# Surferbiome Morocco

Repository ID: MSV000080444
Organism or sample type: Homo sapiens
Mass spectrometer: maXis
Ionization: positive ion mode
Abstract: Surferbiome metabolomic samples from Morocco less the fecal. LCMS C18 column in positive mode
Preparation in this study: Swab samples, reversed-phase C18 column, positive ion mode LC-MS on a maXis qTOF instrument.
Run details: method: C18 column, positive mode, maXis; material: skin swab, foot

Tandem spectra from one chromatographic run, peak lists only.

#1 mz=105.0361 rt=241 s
strong (>30%): 105.036
medium (5-30%): 76.921
weak (<5%): 83.276

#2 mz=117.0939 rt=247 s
strong (>30%): 87.570 117.097 77.683

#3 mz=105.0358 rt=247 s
strong (>30%): 105.036
medium (5-30%): 77.038

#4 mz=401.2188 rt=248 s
strong (>30%): 296.102 399.231 399.071 213.113 109.101 399.367 399.264 151.044 143.082 235.091 367.218 180.077 184.079 193.130

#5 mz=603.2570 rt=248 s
strong (>30%): 365.137
medium (5-30%): 366.139 261.113 278.194 262.113 251.151 239.067 268.167 367.142 215.111
weak (<5%): 297.150 171.101 481.888 327.120

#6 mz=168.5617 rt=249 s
strong (>30%): 166.064 139.122 121.104 123.077 151.014 105.067 141.056 105.039 155.040 107.086 151.954 130.982 133.019 130.889

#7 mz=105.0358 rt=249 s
strong (>30%): 105.036
medium (5-30%): 88.024 81.035

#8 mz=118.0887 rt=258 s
strong (>30%): 118.089
medium (5-30%): 78.983

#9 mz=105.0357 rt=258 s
strong (>30%): 105.036
medium (5-30%): 77.040 92.527

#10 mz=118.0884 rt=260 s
strong (>30%): 118.088
medium (5-30%): 118.121 117.056 118.245 118.327 118.190
weak (<5%): 118.461

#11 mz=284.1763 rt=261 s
strong (>30%): 107.051
medium (5-30%): 284.177 189.130 108.053 133.068 147.084 134.067 265.131 267.202 119.089 163.116 162.144 190.063 109.058

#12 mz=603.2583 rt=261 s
strong (>30%): 365.137 283.172 366.141 261.113
medium (5-30%): 189.131 289.136 526.279 541.133 567.306 190.137 233.075 273.086 277.128 284.176

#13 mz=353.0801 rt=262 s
strong (>30%): 227.060 353.075 351.221 322.149 107.082 193.164 272.278 109.074 105.037 117.095 222.168 246.099 169.088 200.144

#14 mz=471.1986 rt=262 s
strong (>30%): 261.112 471.193 233.080
medium (5-30%): 262.118 99.083 227.058 139.115 283.083 421.280 303.108 295.194 183.104 377.261 171.088

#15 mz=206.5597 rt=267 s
strong (>30%): 105.036 171.124 109.101 197.057 203.116 194.129 164.053 173.109 143.999 189.064 195.103 160.989 204.064 149.098

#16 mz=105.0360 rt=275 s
strong (>30%): 105.035 99.533
medium (5-30%): 99.194

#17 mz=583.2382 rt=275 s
strong (>30%): 583.241 337.106
medium (5-30%): 267.159 563.337 523.219 463.194 403.177 183.114 143.094 581.214 453.273 217.133 86.099 243.092

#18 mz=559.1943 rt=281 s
strong (>30%): 337.108
medium (5-30%): 338.110 201.133 557.208 319.155 351.226 370.236 339.182 133.088 199.127 247.096 253.064 293.243 261.153

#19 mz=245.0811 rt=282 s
strong (>30%): 245.084
medium (5-30%): 205.113 227.169 99.047 125.160 191.177 136.121 198.228 95.056 155.144 116.850 145.089 115.075 227.138

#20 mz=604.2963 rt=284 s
strong (>30%): 527.252 365.139 337.103 227.147 213.110 287.165 129.071 261.114 289.140 288.163 529.253 528.250 347.185 349.197

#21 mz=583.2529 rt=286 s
strong (>30%): 337.107
medium (5-30%): 338.108 267.161 269.135 338.147 338.239 463.198
weak (<5%): 287.165 273.162 365.143 100.079 581.231 496.184 177.054

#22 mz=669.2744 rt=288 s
strong (>30%): 669.274 609.256
medium (5-30%): 227.149 353.236 489.204 420.247 355.208 549.228 390.247 228.188 353.078 244.101 319.237 415.217

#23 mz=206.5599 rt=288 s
strong (>30%): 105.037 115.075 186.145 179.001 105.055 171.116 106.039 123.080 162.073 204.061 172.109 141.983 173.054
medium (5-30%): 147.080

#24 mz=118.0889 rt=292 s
strong (>30%): 118.089
medium (5-30%): 82.947 101.024 76.930

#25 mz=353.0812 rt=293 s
strong (>30%): 353.081 351.214 163.077 331.123 105.037 317.173 143.108 219.100 281.110 249.079 263.175 171.135 312.233 267.052

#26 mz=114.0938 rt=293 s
strong (>30%): 114.095
medium (5-30%): 112.027 81.082 97.071

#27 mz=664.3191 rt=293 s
strong (>30%): 351.215 337.106 664.316 353.081 347.182 352.223
medium (5-30%): 169.102 527.258 467.227 429.245 349.198 194.119 396.667 587.281

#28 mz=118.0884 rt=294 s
strong (>30%): 118.089
medium (5-30%): 89.064 90.033

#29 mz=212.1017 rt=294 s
strong (>30%): 149.062 105.036 150.067
medium (5-30%): 95.052 193.090 210.073 189.083 199.063 192.091 106.041 161.100 144.003 195.125 204.067

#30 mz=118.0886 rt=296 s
strong (>30%): 118.088
medium (5-30%): 117.106 118.039 117.067 117.091

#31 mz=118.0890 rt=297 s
strong (>30%): 118.089
medium (5-30%): 117.076 117.091
weak (<5%): 117.905

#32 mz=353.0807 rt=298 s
strong (>30%): 351.218 353.079 93.070 291.194 185.221 280.120 163.069 277.141 149.037 201.163 222.114 254.907 199.085 232.120

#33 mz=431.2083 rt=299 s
strong (>30%): 118.088 429.283 133.067 431.207 297.140 425.200 93.072 111.047 166.004 151.079 413.258 99.114 219.088 179.107

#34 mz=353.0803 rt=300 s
strong (>30%): 351.219 353.078 115.101 295.234 336.199 351.189 129.073 163.074 197.157 240.073 290.201 171.103 292.926 205.041

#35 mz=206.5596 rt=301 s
strong (>30%): 179.003 105.037 195.058 194.110 125.098 149.003 106.037 160.991 179.041 165.131
medium (5-30%): 181.038 147.075

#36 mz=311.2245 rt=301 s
strong (>30%): 311.220 275.209 293.210 121.104 277.219 309.206 293.173 173.122 133.125 109.115 161.103 255.085 279.229 294.278

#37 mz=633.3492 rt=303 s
strong (>30%): 227.130 337.107 633.356 445.248 631.375 597.323 415.238 171.108 427.241 551.315 340.022 595.343 631.477 552.324

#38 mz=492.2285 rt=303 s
strong (>30%): 149.062 117.094 150.061 193.092 211.103 342.102 454.343 341.102 265.111
medium (5-30%): 475.191 490.725 279.233 303.118 187.085

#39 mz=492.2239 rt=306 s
strong (>30%): 149.062 117.093 163.077 193.089 341.104 105.035
medium (5-30%): 265.108 150.065 456.316 475.194 221.123 193.051 337.110 211.097

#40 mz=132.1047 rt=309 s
strong (>30%): 132.105 86.098
medium (5-30%): 81.961 87.099 84.031

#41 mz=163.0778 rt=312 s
strong (>30%): 163.079 105.036
medium (5-30%): 139.047 139.986 106.041 74.936

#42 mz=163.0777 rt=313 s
strong (>30%): 163.080 105.037
medium (5-30%): 92.959 123.017 84.961 145.088

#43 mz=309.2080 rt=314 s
strong (>30%): 309.204 291.200 273.182 143.108 163.075 123.083 153.011 251.170 202.007 246.139 263.210 185.156 107.089 119.091

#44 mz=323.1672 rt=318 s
strong (>30%): 323.169 161.064 177.094 145.108 321.158 199.964 265.197 153.090 151.074 202.101 168.095
medium (5-30%): 287.168 303.191 173.085

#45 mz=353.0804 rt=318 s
strong (>30%): 351.216 295.228 186.132 175.147 291.089 336.261 95.089 199.035 184.090 334.252 335.285 114.065 210.111 149.044

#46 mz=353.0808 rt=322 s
strong (>30%): 353.079 175.136 277.221 149.059 195.109 161.009 307.275 331.311 351.196 286.068 236.160 282.027 332.300 103.078

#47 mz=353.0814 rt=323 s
strong (>30%): 353.082
medium (5-30%): 103.078 235.149 211.978 145.062 213.172 313.175 197.121 148.128 211.164 326.147 191.111 336.152 262.111

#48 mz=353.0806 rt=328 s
strong (>30%): 353.082
medium (5-30%): 285.063 109.072 137.134 189.135 313.186 99.045 169.089 310.142 277.184 95.085 141.094 267.065 331.198

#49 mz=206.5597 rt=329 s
strong (>30%): 105.037 195.050 197.016 179.006 160.992
medium (5-30%): 196.052 195.147 204.057 105.061 201.110 205.016 187.049 196.140 200.994

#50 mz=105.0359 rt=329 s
strong (>30%): 105.036
medium (5-30%): 95.050 78.007
weak (<5%): 84.990 90.018

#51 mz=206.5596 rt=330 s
strong (>30%): 105.036
medium (5-30%): 179.003 195.052 160.992 106.041 197.015 162.007 163.175 149.095 187.041 178.111 169.108 196.059 204.058

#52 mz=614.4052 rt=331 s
strong (>30%): 282.282 300.292
medium (5-30%): 283.284 252.269 211.206 301.293 264.272 282.333 262.256 227.130 301.149 459.229 611.340 389.297

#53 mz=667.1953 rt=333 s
strong (>30%): 353.081
medium (5-30%): 354.086 337.105 355.081 356.084
weak (<5%): 355.225 353.201 351.194 371.207 351.167 351.226 157.108 349.205 273.697

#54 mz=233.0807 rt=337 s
strong (>30%): 233.081
medium (5-30%): 211.034 209.063 160.082 205.107 102.031 197.009 101.026 119.934 211.094 160.996 227.803 231.097
weak (<5%): 231.118

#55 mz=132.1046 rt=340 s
strong (>30%): 132.104 86.098
medium (5-30%): 124.100 113.029
weak (<5%): 89.929

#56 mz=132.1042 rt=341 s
strong (>30%): 132.105 86.099
medium (5-30%): 87.103 113.965
weak (<5%): 109.850

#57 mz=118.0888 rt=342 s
strong (>30%): 118.089
medium (5-30%): 115.056 90.907
weak (<5%): 100.138

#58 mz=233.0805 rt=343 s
strong (>30%): 233.080
medium (5-30%): 188.771 190.096 150.080 146.098 102.033 209.112 215.020 149.095 204.123 145.072 211.112 187.147 173.127

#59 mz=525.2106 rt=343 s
strong (>30%): 525.208
medium (5-30%): 337.106 261.111 409.120 137.064 157.085 97.106 305.100 158.134 492.391 105.118 267.149 147.119 409.127

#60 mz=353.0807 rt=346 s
strong (>30%): 313.186 331.195 353.082
medium (5-30%): 332.197 351.125 91.055 314.186 125.860 313.226 289.118 171.020 258.136 260.222 333.204
